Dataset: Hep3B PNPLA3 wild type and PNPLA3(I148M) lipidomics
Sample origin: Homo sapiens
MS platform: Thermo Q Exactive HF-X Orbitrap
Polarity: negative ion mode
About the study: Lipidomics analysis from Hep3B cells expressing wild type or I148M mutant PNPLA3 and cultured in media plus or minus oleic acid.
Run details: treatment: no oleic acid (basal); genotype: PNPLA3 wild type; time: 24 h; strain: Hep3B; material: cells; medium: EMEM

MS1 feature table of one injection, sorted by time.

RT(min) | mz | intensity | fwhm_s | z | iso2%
10.30 | 736.8424 | 8.5e4 | 7 | - | -
10.30 | 743.3674 | 6.7e4 | 5 | - | -
10.30 | 495.4787 | 5.1e4 | 11 | - | -
10.32 | 1500.0058 | 2.5e5 | 9 | 1 | 71
10.32 | 812.5857 | 1.0e5 | 22 | - | -
10.32 | 1492.0392 | 8.9e4 | 10 | - | -
10.33 | 674.4766 | 3.5e5 | 10 | 1 | -
10.35 | 785.5329 | 2.3e5 | 10 | 1 | -
10.35 | 770.5745 | 1.6e5 | 21 | - | -
10.35 | 868.5317 | 1.5e5 | 20 | - | -
10.36 | 803.5532 | 1.5e5 | 27 | - | -
10.36 | 1195.7307 | 1.4e5 | 5 | - | -
10.36 | 1519.0535 | 9.9e4 | 12 | - | -
10.36 | 730.5808 | 9.7e4 | 7 | - | -
10.38 | 214.3699 | 2.2e5 | 32 | - | -
10.38 | 815.5066 | 1.9e5 | 12 | 1 | -
10.38 | 762.1219 | 1.5e5 | 8 | - | -
10.38 | 1511.0331 | 1.3e5 | 10 | 1 | -
10.38 | 551.4792 | 8.7e4 | 14 | - | -
10.38 | 482.3357 | 7.4e4 | 19 | - | -
10.39 | 768.6804 | 1.4e5 | 7 | - | -
10.39 | 762.8972 | 1.3e5 | 8 | - | -
10.39 | 846.4691 | 9.0e4 | 6 | - | -
10.39 | 815.5600 | 7.3e4 | 10 | - | -
10.39 | 297.1621 | 7.0e4 | 34 | - | -
10.41 | 1526.0228 | 3.2e5 | 6 | 1 | 51
10.41 | 898.4823 | 2.5e5 | 9 | 1 | -
10.41 | 815.6517 | 2.4e5 | 15 | 1 | -
10.41 | 892.4655 | 2.0e5 | 8 | 1 | -
10.41 | 727.6002 | 1.9e5 | 16 | - | -
10.41 | 756.4102 | 1.3e5 | 7 | - | -
10.41 | 876.4959 | 9.7e4 | 10 | - | -
10.41 | 779.8421 | 9.2e4 | 11 | - | -
10.41 | 462.3222 | 7.0e4 | 23 | - | -
10.41 | 474.2856 | 6.9e4 | 20 | - | -
10.42 | 1537.0438 | 1.9e5 | 9 | 1 | 73
10.42 | 1458.1497 | 1.8e5 | 10 | 1 | 51
10.42 | 894.5466 | 1.0e5 | 12 | - | -
10.42 | 302.8318 | 9.7e4 | 29 | - | -
10.42 | 1447.1229 | 7.6e4 | 9 | 1 | -
10.42 | 744.5966 | 7.0e4 | 10 | - | -
10.42 | 683.6107 | 6.9e4 | 9 | - | -
10.43 | 849.5639 | 2.7e5 | 20 | - | -
10.43 | 846.5308 | 1.6e5 | 7 | - | -
10.43 | 953.5369 | 1.2e5 | 8 | - | -
10.43 | 481.4623 | 1.2e5 | 14 | - | -
10.43 | 687.4803 | 8.1e4 | 11 | - | -
10.43 | 743.6338 | 6.7e4 | 12 | - | -
10.43 | 219.8781 | 6.2e4 | 7 | - | -
10.45 | 859.5857 | 2.6e5 | 14 | 1 | -
10.45 | 848.5373 | 2.3e5 | 7 | - | -
10.45 | 951.5226 | 1.7e5 | 5 | - | -
10.45 | 508.4737 | 1.5e5 | 5 | - | -
10.45 | 339.1998 | 1.1e5 | 13 | - | -
10.45 | 839.6154 | 9.9e4 | 21 | 1 | -
10.45 | 236.1051 | 8.5e4 | 38 | - | -
10.47 | 773.6003 | 2.0e5 | 12 | - | -
10.47 | 699.6173 | 1.4e5 | 12 | - | -
10.47 | 544.4502 | 9.5e4 | 5 | - | -
10.47 | 571.4705 | 8.9e4 | 9 | - | -
10.47 | 329.0324 | 7.6e4 | 11 | - | -
10.47 | 211.0973 | 5.9e4 | 7 | - | -
10.48 | 909.5078 | 2.3e5 | 9 | 1 | -
10.48 | 735.5816 | 2.1e5 | 23 | - | -
10.48 | 965.1951 | 1.4e5 | 10 | 1 | -
10.48 | 742.6314 | 1.4e5 | 20 | - | -
10.48 | 977.4947 | 7.6e4 | 8 | - | -
10.49 | 760.5577 | 3.8e5 | 8 | 1 | -
10.49 | 823.6239 | 2.2e5 | 10 | 1 | -
10.49 | 1094.6842 | 1.6e5 | 6 | 1 | -
10.49 | 888.5601 | 1.5e5 | 8 | - | -
10.49 | 728.6038 | 1.5e5 | 9 | - | -
10.49 | 299.9190 | 1.2e5 | 15 | - | -
10.49 | 796.5140 | 1.1e5 | 13 | - | -
10.49 | 484.9999 | 9.2e4 | 16 | - | -
10.49 | 926.5921 | 8.2e4 | 6 | - | -
10.49 | 780.4793 | 8.0e4 | 5 | - | -
10.51 | 383.3530 | 3.9e5 | 8 | 1 | -
10.51 | 833.5196 | 2.2e5 | 7 | - | -
10.51 | 903.4917 | 1.9e5 | 12 | 1 | -
10.51 | 226.9782 | 1.7e5 | 13 | - | -
10.51 | 714.5532 | 1.4e5 | 9 | - | -
10.51 | 773.1229 | 9.5e4 | 8 | - | -
10.51 | 221.1543 | 8.4e4 | 44 | - | -
10.51 | 228.9053 | 7.2e4 | 8 | - | -
10.52 | 794.5564 | 2.3e5 | 11 | - | -
10.52 | 1548.0734 | 1.3e5 | 10 | 1 | -
10.52 | 712.6563 | 6.4e4 | 9 | - | -
10.52 | 300.0964 | 5.7e4 | 6 | - | -
10.54 | 795.5884 | 1.5e5 | 20 | - | -
10.54 | 773.6406 | 1.3e5 | 12 | - | -
10.55 | 807.5002 | 1.1e5 | 9 | - | -
10.55 | 767.3014 | 9.7e4 | 11 | - | -
10.55 | 841.6268 | 6.3e4 | 10 | - | -
10.57 | 711.6534 | 3.3e5 | 15 | - | -
10.57 | 811.5829 | 1.7e5 | 14 | - | -
10.57 | 831.6472 | 1.0e5 | 16 | - | -
10.57 | 233.9303 | 7.1e4 | 5 | - | -
10.58 | 840.5666 | 1.5e5 | 20 | - | -
10.58 | 702.5871 | 1.4e5 | 12 | - | -
